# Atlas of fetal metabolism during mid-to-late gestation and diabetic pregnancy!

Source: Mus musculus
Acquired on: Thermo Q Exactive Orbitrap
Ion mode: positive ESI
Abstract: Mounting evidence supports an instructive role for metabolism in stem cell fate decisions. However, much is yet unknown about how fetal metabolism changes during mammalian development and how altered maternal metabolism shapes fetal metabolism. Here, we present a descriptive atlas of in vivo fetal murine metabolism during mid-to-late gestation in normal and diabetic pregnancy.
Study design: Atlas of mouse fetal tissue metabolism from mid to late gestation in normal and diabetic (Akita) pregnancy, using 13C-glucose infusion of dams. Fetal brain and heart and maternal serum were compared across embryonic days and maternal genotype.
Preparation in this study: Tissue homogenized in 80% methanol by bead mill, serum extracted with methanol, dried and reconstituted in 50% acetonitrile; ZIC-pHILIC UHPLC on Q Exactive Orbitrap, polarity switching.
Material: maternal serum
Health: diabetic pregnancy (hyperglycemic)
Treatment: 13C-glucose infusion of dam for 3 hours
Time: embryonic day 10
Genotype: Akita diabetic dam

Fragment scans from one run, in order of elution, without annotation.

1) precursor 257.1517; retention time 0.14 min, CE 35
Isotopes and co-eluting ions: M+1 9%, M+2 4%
BEGIN PEAKS
MZ:90.092 | abundance:2,
MZ:212.095 | abundance:100,
MZ:212.128 | abundance:2,
MZ:212.175 | abundance:1
END PEAKS

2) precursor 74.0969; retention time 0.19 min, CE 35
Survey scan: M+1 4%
BEGIN PEAKS
MZ:74.061 | abundance:4,
MZ:74.097 | abundance:100,
MZ:74.114 | abundance:2
END PEAKS

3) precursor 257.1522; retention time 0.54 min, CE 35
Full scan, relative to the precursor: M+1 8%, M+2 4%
BEGIN PEAKS
MZ:90.092 | abundance:1,
MZ:194.117 | abundance:2,
MZ:194.137 | abundance:2,
MZ:212.073 | abundance:1,
MZ:212.095 | abundance:100,
MZ:212.179 | abundance:1,
MZ:240.143 | abundance:1
END PEAKS

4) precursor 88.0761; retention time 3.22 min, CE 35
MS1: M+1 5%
BEGIN PEAKS
MZ:53.637 | abundance:11,
MZ:56.264 | abundance:11,
MZ:60.081 | abundance:10,
MZ:67.128 | abundance:12,
MZ:70.472 | abundance:11,
MZ:72.081 | abundance:100
END PEAKS

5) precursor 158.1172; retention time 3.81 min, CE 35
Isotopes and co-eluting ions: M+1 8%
BEGIN PEAKS
MZ:158.069 | abundance:1,
MZ:158.096 | abundance:2,
MZ:158.117 | abundance:100,
MZ:158.144 | abundance:1,
MZ:158.153 | abundance:1,
MZ:158.173 | abundance:1
END PEAKS

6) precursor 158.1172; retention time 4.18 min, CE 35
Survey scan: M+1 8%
BEGIN PEAKS
MZ:158.057 | abundance:1,
MZ:158.071 | abundance:1,
MZ:158.096 | abundance:1,
MZ:158.117 | abundance:100,
MZ:158.144 | abundance:1,
MZ:158.153 | abundance:1,
MZ:158.169 | abundance:2
END PEAKS

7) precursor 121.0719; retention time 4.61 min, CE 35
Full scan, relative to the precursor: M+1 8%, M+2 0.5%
BEGIN PEAKS
MZ:61.040 | abundance:100
END PEAKS

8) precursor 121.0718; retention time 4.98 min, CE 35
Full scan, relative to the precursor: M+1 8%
BEGIN PEAKS
MZ:61.040 | abundance:100
END PEAKS

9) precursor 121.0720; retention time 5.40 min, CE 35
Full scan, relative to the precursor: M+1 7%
BEGIN PEAKS
MZ:55.199 | abundance:7,
MZ:68.336 | abundance:9,
MZ:72.182 | abundance:8,
MZ:82.014 | abundance:8,
MZ:100.025 | abundance:86,
MZ:118.035 | abundance:100
END PEAKS

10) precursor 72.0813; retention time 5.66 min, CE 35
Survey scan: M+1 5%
BEGIN PEAKS
MZ:53.039 | abundance:2,
MZ:55.055 | abundance:4,
MZ:56.050 | abundance:4,
MZ:57.058 | abundance:27,
MZ:72.081 | abundance:100
END PEAKS

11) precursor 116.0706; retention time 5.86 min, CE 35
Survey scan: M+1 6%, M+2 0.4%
BEGIN PEAKS
MZ:70.066 | abundance:100,
MZ:116.071 | abundance:46
END PEAKS

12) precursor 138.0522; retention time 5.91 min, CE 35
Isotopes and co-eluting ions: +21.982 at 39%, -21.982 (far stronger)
BEGIN PEAKS
MZ:52.198 | abundance:20,
MZ:56.965 | abundance:100,
MZ:61.736 | abundance:22,
MZ:121.040 | abundance:44
END PEAKS

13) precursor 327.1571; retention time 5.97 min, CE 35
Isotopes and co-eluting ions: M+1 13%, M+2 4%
BEGIN PEAKS
MZ:90.092 | abundance:1,
MZ:212.015 | abundance:1,
MZ:212.095 | abundance:100
END PEAKS

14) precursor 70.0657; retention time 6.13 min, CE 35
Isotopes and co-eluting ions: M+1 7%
BEGIN PEAKS
MZ:68.050 | abundance:1,
MZ:70.066 | abundance:100
END PEAKS

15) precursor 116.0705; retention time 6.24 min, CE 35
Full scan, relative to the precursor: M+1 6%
BEGIN PEAKS
MZ:70.066 | abundance:100,
MZ:116.071 | abundance:47
END PEAKS

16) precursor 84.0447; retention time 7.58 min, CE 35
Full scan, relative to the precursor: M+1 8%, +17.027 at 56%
BEGIN PEAKS
MZ:56.050 | abundance:14,
MZ:84.045 | abundance:100
END PEAKS

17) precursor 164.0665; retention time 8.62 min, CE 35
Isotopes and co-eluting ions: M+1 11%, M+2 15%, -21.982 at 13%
BEGIN PEAKS
MZ:73.065 | abundance:100,
MZ:102.022 | abundance:37,
MZ:118.064 | abundance:28,
MZ:118.087 | abundance:37,
MZ:120.032 | abundance:44,
MZ:120.081 | abundance:66,
MZ:124.087 | abundance:40
END PEAKS

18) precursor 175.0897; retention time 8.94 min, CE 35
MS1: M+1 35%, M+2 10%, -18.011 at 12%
BEGIN PEAKS
MZ:70.066 | abundance:48,
MZ:80.030 | abundance:39,
MZ:85.091 | abundance:31,
MZ:96.103 | abundance:33,
MZ:102.055 | abundance:43,
MZ:113.072 | abundance:59,
MZ:131.036 | abundance:46,
MZ:159.077 | abundance:100
END PEAKS

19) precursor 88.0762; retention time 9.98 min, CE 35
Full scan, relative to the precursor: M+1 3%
BEGIN PEAKS
MZ:51.647 | abundance:34,
MZ:53.495 | abundance:27,
MZ:53.817 | abundance:28,
MZ:72.082 | abundance:100
END PEAKS

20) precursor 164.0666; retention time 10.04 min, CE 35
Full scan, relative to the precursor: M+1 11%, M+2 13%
BEGIN PEAKS
MZ:73.066 | abundance:100,
MZ:78.969 | abundance:36,
MZ:100.025 | abundance:80,
MZ:102.022 | abundance:72,
MZ:118.087 | abundance:45,
MZ:120.033 | abundance:70,
MZ:120.081 | abundance:89,
MZ:124.088 | abundance:37,
MZ:143.030 | abundance:74
END PEAKS

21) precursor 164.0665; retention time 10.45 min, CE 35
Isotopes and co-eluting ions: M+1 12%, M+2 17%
BEGIN PEAKS
MZ:66.086 | abundance:35,
MZ:73.066 | abundance:100,
MZ:81.936 | abundance:37,
MZ:100.025 | abundance:61,
MZ:118.036 | abundance:58,
MZ:120.081 | abundance:92,
MZ:143.030 | abundance:62
END PEAKS

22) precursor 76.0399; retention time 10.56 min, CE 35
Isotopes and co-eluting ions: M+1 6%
BEGIN PEAKS
MZ:51.651 | abundance:66,
MZ:53.073 | abundance:84,
MZ:54.838 | abundance:74,
MZ:65.998 | abundance:72,
MZ:66.204 | abundance:69,
MZ:76.040 | abundance:100
END PEAKS

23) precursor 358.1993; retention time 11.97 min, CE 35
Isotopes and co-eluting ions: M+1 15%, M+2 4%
BEGIN PEAKS
MZ:90.092 | abundance:1,
MZ:212.020 | abundance:1,
MZ:212.095 | abundance:100,
MZ:212.181 | abundance:1
END PEAKS

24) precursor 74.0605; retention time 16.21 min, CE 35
BEGIN PEAKS
MZ:61.687 | abundance:95,
MZ:71.492 | abundance:100
END PEAKS

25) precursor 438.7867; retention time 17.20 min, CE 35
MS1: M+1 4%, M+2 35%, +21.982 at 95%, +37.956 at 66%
BEGIN PEAKS
MZ:176.809 | abundance:1,
MZ:176.875 | abundance:100,
MZ:176.900 | abundance:1,
MZ:176.932 | abundance:1
END PEAKS

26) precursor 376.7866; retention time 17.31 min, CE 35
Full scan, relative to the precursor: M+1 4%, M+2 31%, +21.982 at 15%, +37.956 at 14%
BEGIN PEAKS
MZ:176.851 | abundance:1,
MZ:176.875 | abundance:100,
MZ:176.906 | abundance:1,
MZ:176.937 | abundance:1
END PEAKS

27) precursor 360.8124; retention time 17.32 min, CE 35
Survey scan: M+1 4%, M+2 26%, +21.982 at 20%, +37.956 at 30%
BEGIN PEAKS
MZ:160.901 | abundance:15,
MZ:176.875 | abundance:100,
MZ:176.939 | abundance:1
END PEAKS

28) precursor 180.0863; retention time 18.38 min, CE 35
BEGIN PEAKS
MZ:56.966 | abundance:38,
MZ:73.067 | abundance:33,
MZ:85.029 | abundance:60,
MZ:102.931 | abundance:40,
MZ:120.975 | abundance:35,
MZ:156.987 | abundance:100,
MZ:174.986 | abundance:58
END PEAKS

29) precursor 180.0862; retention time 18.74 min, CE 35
BEGIN PEAKS
MZ:56.966 | abundance:65,
MZ:85.029 | abundance:49,
MZ:89.060 | abundance:63,
MZ:156.987 | abundance:97,
MZ:174.984 | abundance:100
END PEAKS

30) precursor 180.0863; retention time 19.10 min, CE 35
BEGIN PEAKS
MZ:70.910 | abundance:28,
MZ:83.118 | abundance:31,
MZ:89.060 | abundance:45,
MZ:90.864 | abundance:32,
MZ:145.049 | abundance:48,
MZ:156.987 | abundance:100,
MZ:174.985 | abundance:53
END PEAKS
